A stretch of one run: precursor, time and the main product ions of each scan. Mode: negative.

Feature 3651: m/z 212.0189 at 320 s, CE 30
92.0489(31)
134.0268(5)
136.0420(22)
140.9999(29)
146.0958(44)
148.1115(100)
156.0109(22)

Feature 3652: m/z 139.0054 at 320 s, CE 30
96.9584(100)
139.0053(36)

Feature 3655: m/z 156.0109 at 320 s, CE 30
78.9718(3)
79.9795(3)
92.0490(49)
156.0109(100)

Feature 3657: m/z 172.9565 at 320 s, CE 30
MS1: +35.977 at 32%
76.9684(2)
154.9458(100)
172.9564(21)

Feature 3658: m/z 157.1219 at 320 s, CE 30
75.0072(10)
93.0524(11)
96.9745(4)
98.9374(14)
113.0959(3)
113.9246(59)
157.1217(100)

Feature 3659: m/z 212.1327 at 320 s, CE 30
92.0490(32)
134.0266(6)
136.0422(25)
140.9999(35)
146.0959(50)
148.1116(100)
156.0110(25)

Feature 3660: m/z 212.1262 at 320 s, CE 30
92.0490(33)
134.0264(6)
136.0424(24)
140.9998(37)
146.0959(50)
148.1116(100)
156.0108(23)
212.1232(6)

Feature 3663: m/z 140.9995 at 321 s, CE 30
73.9391(83)
76.7431(94)
80.1273(100)

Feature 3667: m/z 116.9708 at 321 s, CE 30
99.9242(100)

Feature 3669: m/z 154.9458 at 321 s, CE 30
72.9914(5)
93.9735(1)
142.9935(1)
154.9458(100)

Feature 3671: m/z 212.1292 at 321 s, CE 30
92.0489(27)
134.0263(6)
136.0422(21)
140.9998(36)
146.0959(50)
148.1116(100)
156.0108(19)

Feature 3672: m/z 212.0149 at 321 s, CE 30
92.0489(31)
134.0264(6)
136.0421(21)
140.9998(32)
146.0960(47)
148.1116(100)
156.0109(21)
212.0115(7)

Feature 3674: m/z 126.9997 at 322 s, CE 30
70.6119(100)
77.8638(74)
79.4647(72)
118.3526(79)

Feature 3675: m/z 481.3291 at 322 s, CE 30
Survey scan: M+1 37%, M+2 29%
78.0256(55)
106.0261(49)
129.8532(51)
201.1813(100)
213.0807(52)
232.9385(60)
276.8572(50)
380.6781(47)
438.7992(58)

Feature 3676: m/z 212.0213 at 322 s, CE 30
92.0489(32)
134.0267(5)
136.0422(23)
140.9999(33)
146.0959(45)
148.1115(100)
156.0110(21)

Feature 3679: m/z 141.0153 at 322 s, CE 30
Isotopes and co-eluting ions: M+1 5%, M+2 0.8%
117.6383(92)
123.1078(100)

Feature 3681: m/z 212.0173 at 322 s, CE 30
92.0489(31)
134.0268(6)
136.0421(23)
140.9998(34)
146.0958(49)
148.1116(100)
156.0108(22)

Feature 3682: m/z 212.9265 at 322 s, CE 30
92.0489(16)
93.0523(20)
136.0422(13)
137.0455(10)
141.0000(14)
142.0035(24)
147.0995(52)
148.1118(9)
149.1151(100)
156.0110(8)
157.0137(13)

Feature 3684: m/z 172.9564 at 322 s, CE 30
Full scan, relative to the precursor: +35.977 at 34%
154.9457(100)
172.9564(20)

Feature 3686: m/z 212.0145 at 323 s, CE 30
92.0490(38)
134.0265(5)
136.0419(23)
140.9998(38)
146.0959(51)
148.1116(100)
156.0108(24)

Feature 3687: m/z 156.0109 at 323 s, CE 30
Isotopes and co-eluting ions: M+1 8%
78.9716(1)
79.9794(2)
92.0489(44)
156.0109(100)

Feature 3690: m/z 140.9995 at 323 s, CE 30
96.0108(97)
107.4975(100)

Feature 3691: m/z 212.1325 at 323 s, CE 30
92.0490(30)
136.0421(23)
141.0000(33)
146.0959(49)
148.1116(100)
156.0110(21)

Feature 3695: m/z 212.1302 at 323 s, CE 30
92.0490(30)
134.0262(5)
136.0422(29)
141.0000(32)
146.0960(48)
148.1116(100)
156.0109(19)

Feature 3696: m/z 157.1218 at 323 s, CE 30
75.0070(4)
89.0225(3)
93.0524(6)
98.9373(15)
113.9245(65)
157.1218(100)

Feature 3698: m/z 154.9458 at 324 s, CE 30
72.9915(2)
106.9192(1)
133.9410(1)
154.9458(100)

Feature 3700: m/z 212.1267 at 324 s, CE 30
92.0489(29)
134.0265(6)
136.0420(23)
141.0000(40)
146.0958(50)
148.1116(100)
156.0110(21)

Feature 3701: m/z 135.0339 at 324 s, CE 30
70.1892(100)

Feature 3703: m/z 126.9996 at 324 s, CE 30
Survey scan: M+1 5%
88.8547(100)

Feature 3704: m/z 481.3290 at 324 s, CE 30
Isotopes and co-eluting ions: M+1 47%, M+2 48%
91.0250(50)
139.0097(50)
197.1747(52)
201.1763(100)
220.7751(62)
229.7954(49)
238.7996(51)
263.7137(57)

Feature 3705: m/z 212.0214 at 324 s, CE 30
92.0490(31)
134.0266(5)
136.0421(24)
140.9998(36)
146.0959(51)
148.1116(100)
156.0109(26)

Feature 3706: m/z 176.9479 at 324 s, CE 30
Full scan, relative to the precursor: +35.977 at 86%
94.9789(11)
156.9415(100)
158.9379(10)
176.9479(20)

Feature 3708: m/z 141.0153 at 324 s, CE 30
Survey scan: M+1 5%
71.9956(72)
82.8928(96)
82.9948(71)
88.0924(98)
100.0826(90)
112.9913(81)
121.1088(90)
137.0026(100)

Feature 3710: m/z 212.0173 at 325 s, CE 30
92.0490(30)
136.0420(22)
140.9998(31)
146.0959(44)
148.1115(100)
156.0111(23)

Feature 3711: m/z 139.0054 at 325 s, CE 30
75.4826(5)
96.9584(100)
103.3210(4)
111.8183(5)
125.6797(5)
139.0054(28)

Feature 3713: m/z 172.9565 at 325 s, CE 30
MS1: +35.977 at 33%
76.9684(2)
154.9458(100)
172.9564(20)

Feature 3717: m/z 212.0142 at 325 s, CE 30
92.0489(34)
134.0267(5)
136.0422(24)
140.9999(32)
146.0959(48)
148.1115(100)
156.0109(23)

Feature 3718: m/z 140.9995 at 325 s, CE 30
70.0758(58)
78.0279(72)
79.9656(76)
80.1152(58)
82.9884(75)
83.0019(71)
88.9518(62)
94.0841(68)
97.9948(57)
98.9921(71)
111.9107(67)
133.8329(65)
136.1762(73)
136.9337(100)
139.1141(74)

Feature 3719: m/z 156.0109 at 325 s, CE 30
78.9718(2)
79.9795(3)
92.0489(47)
107.0245(1)
156.0109(100)

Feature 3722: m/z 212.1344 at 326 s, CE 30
92.0490(29)
134.0265(6)
136.0421(23)
141.0000(32)
146.0959(46)
148.1116(100)
156.0106(21)
212.1372(5)

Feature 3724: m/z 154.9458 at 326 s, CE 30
72.9913(5)
77.9590(1)
119.1726(1)
154.9458(100)

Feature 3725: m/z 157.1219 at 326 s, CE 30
75.0072(9)
89.0228(3)
93.0522(10)
98.9375(13)
113.0958(2)
113.9247(61)
129.8287(3)
137.1820(3)
157.1218(100)

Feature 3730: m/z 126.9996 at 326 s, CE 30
82.7389(100)

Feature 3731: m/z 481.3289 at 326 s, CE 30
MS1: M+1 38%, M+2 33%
81.0329(14)
83.0487(100)
200.7978(16)
327.3425(18)
336.3048(14)
343.7467(17)
423.7623(15)

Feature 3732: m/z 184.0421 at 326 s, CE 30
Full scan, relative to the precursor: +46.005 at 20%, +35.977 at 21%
76.9684(4)
94.9787(3)
166.0320(8)
184.0421(100)

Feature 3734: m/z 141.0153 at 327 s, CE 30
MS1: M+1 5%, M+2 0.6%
90.2100(89)
96.0643(100)
115.8294(97)

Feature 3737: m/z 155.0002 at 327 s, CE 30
72.9914(100)
115.0371(20)

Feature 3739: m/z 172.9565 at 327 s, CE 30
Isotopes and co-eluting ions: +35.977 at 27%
76.9683(2)
154.9458(100)
172.9564(21)

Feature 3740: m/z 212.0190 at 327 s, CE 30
92.0489(28)
134.0266(6)
136.0421(22)
140.9999(33)
146.0959(45)
148.1115(100)
156.0109(21)

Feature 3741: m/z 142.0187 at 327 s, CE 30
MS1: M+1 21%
82.4194(100)

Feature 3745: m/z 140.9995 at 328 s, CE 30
76.8393(100)
85.1930(87)

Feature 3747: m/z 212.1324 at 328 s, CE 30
92.0490(33)
134.0264(5)
136.0422(25)
140.9998(32)
146.0960(42)
148.1116(100)
156.0111(18)

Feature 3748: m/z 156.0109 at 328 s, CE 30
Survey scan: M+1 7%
78.9717(2)
79.9794(2)
92.0490(44)
156.0109(100)

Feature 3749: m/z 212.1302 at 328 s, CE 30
92.0490(30)
134.0266(4)
136.0420(23)
140.9999(33)
146.0960(48)
148.1116(100)
156.0110(20)
212.1330(6)

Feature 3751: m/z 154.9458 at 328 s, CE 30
72.9914(2)
154.9458(100)

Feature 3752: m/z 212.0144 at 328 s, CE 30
92.0489(35)
134.0264(6)
136.0422(25)
140.9999(35)
146.0959(52)
148.1116(100)
156.0109(23)

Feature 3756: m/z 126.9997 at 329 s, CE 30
82.0760(79)
125.2308(100)

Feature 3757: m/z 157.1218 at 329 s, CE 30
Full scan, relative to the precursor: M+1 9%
75.0072(10)
85.9583(2)
89.0233(4)
93.0525(6)
96.9751(3)
98.9375(14)
113.9246(74)
157.1219(100)

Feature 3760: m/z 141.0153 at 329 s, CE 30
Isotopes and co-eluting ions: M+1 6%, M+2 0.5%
74.3644(100)
88.9745(100)

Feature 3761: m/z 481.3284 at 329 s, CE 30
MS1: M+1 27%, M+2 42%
79.9393(40)
83.0486(100)
86.0521(39)
201.1709(49)
304.2147(44)
391.2319(56)

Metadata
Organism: Homo sapiens
Instrument: Thermo Q Exactive Plus Orbitrap
Method: CSH, negative mode
Time: time point 19
Material: jejunum lumen supernatant
Sample: factor: Time point 19
Dataset: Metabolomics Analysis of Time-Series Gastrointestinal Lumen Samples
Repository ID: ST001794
